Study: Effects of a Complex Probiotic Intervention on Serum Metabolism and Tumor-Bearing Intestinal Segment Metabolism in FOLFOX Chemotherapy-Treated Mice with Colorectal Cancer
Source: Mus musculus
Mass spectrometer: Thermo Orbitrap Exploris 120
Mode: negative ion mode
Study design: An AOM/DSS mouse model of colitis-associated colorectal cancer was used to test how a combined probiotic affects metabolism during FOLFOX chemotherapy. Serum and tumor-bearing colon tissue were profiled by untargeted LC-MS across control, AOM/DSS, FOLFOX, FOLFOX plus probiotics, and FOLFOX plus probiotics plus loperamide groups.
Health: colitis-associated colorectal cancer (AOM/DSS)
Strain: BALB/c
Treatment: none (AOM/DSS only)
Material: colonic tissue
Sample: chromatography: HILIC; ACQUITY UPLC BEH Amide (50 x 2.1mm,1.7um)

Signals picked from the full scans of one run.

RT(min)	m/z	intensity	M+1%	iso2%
3.43	706.403	8.8e4	-	-
3.43	776.425	8.3e4	-	-
3.43	723.444	8.2e4	-	-
3.43	706.896	8.1e4	-	-
3.43	671.900	7.8e4	-	-
3.43	687.876	7.4e4	-	-
3.43	760.878	7.1e4	-	-
3.44	512.985	1.7e5	-	-
3.44	145.970	1.6e5	-	-
3.44	950.925	1.4e5	-	-
3.44	908.913	1.3e5	46	-
3.44	553.957	1.2e5	-	-
3.44	600.439	1.2e5	-	-
3.44	578.449	1.2e5	-	-
3.44	641.440	1.1e5	-	-
3.44	116.972	1.1e5	-	-
3.44	570.433	1.1e5	-	-
3.44	629.460	9.9e4	-	-
3.44	536.917	9.7e4	-	-
3.44	682.442	9.5e4	-	-
3.44	126.904	8.6e4	-	-
3.44	512.956	7.8e4	-	-
3.44	589.899	7.5e4	-	-
3.44	638.890	7.2e4	-	-
3.44	682.934	7.2e4	-	-
3.44	669.965	6.8e4	118	-
3.45	614.929	1.7e5	-	-
3.45	647.940	1.2e5	-	-
3.45	463.968	1.0e5	-	-
3.45	764.936	1.0e5	-	-
3.45	232.093	9.7e4	-	-
3.45	620.436	9.3e4	-	-
3.45	736.923	8.8e4	-	-
3.45	1008.967	8.3e4	-	-
3.45	667.937	8.1e4	-	-
3.45	735.424	7.2e4	-	-
3.45	674.943	7.2e4	-	-
3.45	661.438	6.7e4	-	-
3.46	672.969	3.2e5	-	-
3.46	116.928	2.7e5	-	-
3.46	565.938	1.4e5	-	-
3.46	688.940	1.3e5	-	-
3.46	309.039	1.1e5	-	-
3.46	655.957	9.2e4	-	-
3.46	712.901	8.8e4	-	-
3.46	550.948	8.4e4	-	-
3.46	818.923	8.4e4	-	-
3.46	608.455	7.9e4	-	-
3.46	884.897	6.7e4	-	-
3.47	590.966	4.9e5	-	-
3.47	305.044	4.1e5	13	-
3.47	630.958	2.6e5	-	-
3.47	696.930	1.8e5	-	-
3.47	594.958	1.4e5	-	-
3.47	717.004	1.3e5	42	-
3.47	614.956	1.2e5	-	-
3.47	156.027	7.4e4	-	-
3.47	630.901	6.8e4	-	-
3.48	548.955	2.8e5	-	-
3.48	413.960	2.2e5	-	-
3.48	577.918	1.1e5	-	-
3.48	544.933	9.7e4	-	-
3.48	161.056	9.1e4	-	-
3.50	194.905	2.8e5	-	-
3.50	495.964	2.7e5	-	-
3.50	466.952	2.5e5	-	-
3.50	635.001	1.7e5	-	-
3.50	331.958	1.5e5	-	-
3.50	524.937	1.3e5	-	-
3.50	654.920	1.2e5	-	-
3.50	535.956	1.2e5	-	-
3.50	532.926	1.1e5	-	-
3.50	453.953	1.1e5	-	-
3.50	528.965	1.1e5	-	-
3.50	617.958	1.0e5	-	-
3.50	86.024	8.2e4	-	-
3.50	486.972	6.8e4	-	-
3.51	426.960	3.7e5	14	-
3.51	429.992	2.3e5	-	-
3.51	200.053	2.3e5	-	-
3.51	511.995	1.7e5	-	-
3.51	225.994	1.3e5	-	-
3.51	799.006	1.2e5	-	-
3.51	448.035	9.1e4	-	-
3.51	218.077	8.7e4	-	-
3.52	101.024	8.7e5	-	-
3.52	150.030	5.3e5	-	-
3.52	508.963	4.7e5	15	9
3.52	389.999	4.0e5	-	-
3.52	442.991	3.5e5	-	-
3.52	472.002	3.4e5	-	-
3.52	529.036	2.8e5	24	-
3.52	203.028	2.8e5	-	-
3.52	320.055	2.4e5	-	-
3.52	524.994	2.4e5	-	-
3.52	577.968	2.2e5	-	-
3.52	105.037	1.7e5	-	-
3.52	712.963	1.3e5	-	-
3.52	248.998	1.3e5	-	-
3.52	627.016	1.1e5	-	-
3.52	611.039	1.0e5	-	-
3.52	331.001	8.9e4	-	-
3.52	591.970	8.5e4	-	-
3.52	606.997	8.5e4	-	-
3.52	610.967	8.4e4	-	-
3.52	146.958	7.6e4	-	-
3.52	632.951	7.6e4	-	-
3.52	814.981	7.6e4	-	-
3.53	360.988	3.4e5	-	-
3.53	347.989	2.2e5	-	-
3.53	554.006	1.3e5	-	-
3.53	552.996	1.1e5	-	-
3.53	732.979	1.1e5	-	-
3.53	636.007	1.0e5	-	-
3.53	659.972	1.0e5	-	-
3.53	511.938	9.4e4	-	-
3.53	146.973	7.3e4	-	-
3.54	225.064	3.3e5	-	-
3.54	299.100	2.9e5	-	-
3.54	384.949	1.9e5	-	-
3.54	302.947	1.6e5	-	-
3.54	568.974	1.1e5	-	-
3.54	249.955	9.2e4	-	-
3.54	429.934	6.9e4	-	-
3.55	262.954	3.6e5	-	-
3.55	495.055	2.1e5	-	-
3.55	446.963	1.5e5	-	-
3.55	661.040	1.2e5	-	-
3.55	577.057	9.7e4	-	-
3.55	202.083	9.2e4	-	-
3.55	487.976	8.2e4	-	-
3.55	743.042	8.1e4	-	-
3.57	71.014	8.6e5	-	-
3.57	473.073	2.9e5	20	-
3.57	102.056	2.6e5	-	-
3.57	545.013	1.8e5	-	-
3.57	555.076	1.4e5	-	-
3.57	307.997	1.4e5	-	-
3.57	650.977	1.3e5	-	-
3.57	148.970	1.2e5	-	-
3.57	320.996	1.1e5	-	-
3.57	637.079	8.6e4	-	-
3.57	593.942	8.4e4	-	-
3.58	344.957	3.8e5	-	-
3.58	447.033	3.5e5	-	-
3.58	463.010	2.6e5	17	-
3.58	154.947	2.1e5	-	-
3.58	282.957	1.8e5	-	-
3.58	346.053	1.6e5	-	-
3.58	259.104	1.2e5	-	-
3.58	579.037	1.2e5	-	-
3.58	162.939	1.1e5	-	-
3.58	278.986	9.2e4	-	-
3.58	511.027	8.5e4	-	-
3.58	445.966	7.6e4	-	-
3.58	476.047	7.4e4	-	-
3.59	364.960	1.5e5	-	-
3.59	308.098	1.3e5	-	-
3.59	371.041	1.0e5	-	-
3.59	497.034	1.0e5	-	-
3.60	391.070	3.3e5	14	-
3.60	309.067	2.6e5	-	-
3.60	279.035	2.4e5	-	-
3.60	413.052	2.3e5	14	-
3.60	235.953	2.3e5	-	-
3.60	218.066	1.7e5	-	-
3.60	301.017	1.5e5	-	-
3.60	220.944	1.2e5	-	-
3.60	445.130	1.1e5	-	-
3.60	347.020	9.3e4	-	-
3.60	282.010	8.7e4	-	-
3.60	289.039	8.0e4	-	-
3.60	211.083	6.8e4	-	-
3.61	249.046	3.5e5	-	-
3.61	172.957	2.7e5	-	-
3.61	145.050	2.7e5	-	-
3.61	167.043	2.7e5	-	-
3.61	331.049	1.5e5	-	-
3.61	313.112	1.1e5	-	-
3.61	243.061	1.0e5	-	-
3.61	302.044	9.0e4	-	-
3.61	366.032	8.6e4	-	-
3.62	188.067	1.8e5	-	-
3.62	429.024	9.4e4	-	-
3.63	189.012	6.4e5	-	-
3.63	186.038	3.1e5	-	-
3.63	381.008	2.8e5	-	-
3.63	213.048	1.8e5	-	-
3.63	265.020	9.1e4	-	-
3.63	278.000	8.7e4	-	-
3.65	365.030	4.6e5	-	-
3.65	450.011	1.3e5	-	-
3.65	77.054	1.2e5	-	-
3.65	459.057	7.8e4	-	-
3.65	235.030	7.8e4	-	-
3.65	432.047	7.7e4	-	-
3.65	204.004	7.7e4	-	-
3.65	532.013	7.6e4	-	-
3.65	377.054	7.2e4	-	-
3.66	254.014	7.1e5	-	-
